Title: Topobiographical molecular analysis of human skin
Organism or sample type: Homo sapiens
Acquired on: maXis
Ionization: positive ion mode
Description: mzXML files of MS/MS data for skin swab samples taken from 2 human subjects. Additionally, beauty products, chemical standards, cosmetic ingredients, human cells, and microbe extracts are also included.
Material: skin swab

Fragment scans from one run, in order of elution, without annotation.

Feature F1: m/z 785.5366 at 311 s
211.2025 37
268.2627 999
269.2671 161
371.3254 901
372.3282 280

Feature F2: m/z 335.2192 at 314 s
105.0331 112
149.0608 129
150.0620 180
184.0743 118
189.1311 112
221.1151 118
231.0634 118
241.1102 135
242.1393 123
268.1855 123
269.1631 112
307.6635 152
333.1935 202
335.2159 999

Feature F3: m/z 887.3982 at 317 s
169.0925 523
187.0725 500
194.1125 476
210.1043 523
215.1457 523
227.1603 737
233.1383 523
313.0046 523
327.1894 523
452.2621 523
537.2785 571
560.1958 523
632.1594 618
883.4438 999

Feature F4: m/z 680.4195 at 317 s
117.0759 64
136.9277 59
307.1825 55
335.2072 67
337.0986 104
365.1286 57
374.1865 62
398.2323 57
437.1916 999
438.1916 283
439.2130 55
564.3398 55
576.0898 55
642.3427 57

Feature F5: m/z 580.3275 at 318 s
109.1021 61
125.0284 59
137.0208 72
217.1450 59
267.1479 61
335.2187 279
336.2194 200
337.1043 999
338.1060 184
338.2368 59
411.2312 59
415.2481 59
542.3381 64
577.3477 87

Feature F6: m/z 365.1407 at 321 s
116.0606 59
151.1053 71
153.0939 62
181.1164 59
191.1461 62
218.1216 56
243.0931 85
249.1032 73
252.0489 62
289.1439 73
321.2111 76
333.0811 62
363.2453 71
365.1356 999

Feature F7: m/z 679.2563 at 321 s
139.1162 65
179.0035 65
221.1369 70
263.0851 65
337.1013 791
338.1022 146
363.1744 81
365.1351 999
365.2245 135
366.1414 130
367.1434 84
442.7151 65
548.6422 70
677.3330 97

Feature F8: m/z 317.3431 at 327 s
105.0321 253
106.0355 67
128.0701 37
149.0583 999
150.0615 201
151.1225 41
153.1579 46
179.1366 61
179.1754 67
199.1642 37
207.1809 35
245.2257 59
279.2247 43
281.2502 55

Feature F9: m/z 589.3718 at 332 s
105.0678 84
107.0847 92
139.0764 99
242.1487 88
289.1415 999
290.1439 114
292.1538 95
305.1161 107
311.1282 133
375.3489 95
424.2218 88
517.3466 99
569.3245 118
587.3458 103

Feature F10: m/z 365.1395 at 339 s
167.0255 50
183.1019 50
205.1626 55
209.1098 97
301.2079 52
307.1198 55
333.1719 65
341.1154 55
343.1631 55
347.1863 50
347.2159 50
351.1875 62
363.1527 160
365.1347 999

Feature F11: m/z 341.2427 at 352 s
105.0313 78
138.0869 547
139.0900 82
152.0657 122
159.9712 75
163.0730 482
259.2009 75
264.1698 82
267.1349 78
277.2073 75
297.2928 85
302.1505 85
309.2068 78
341.2386 999

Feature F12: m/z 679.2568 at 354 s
95.0864 73
98.0659 79
106.0523 73
116.1055 89
154.9939 79
177.1092 86
337.1033 999
337.1745 76
338.1044 225
365.1348 761
366.1426 225
366.8120 76
677.3445 106
677.4313 83
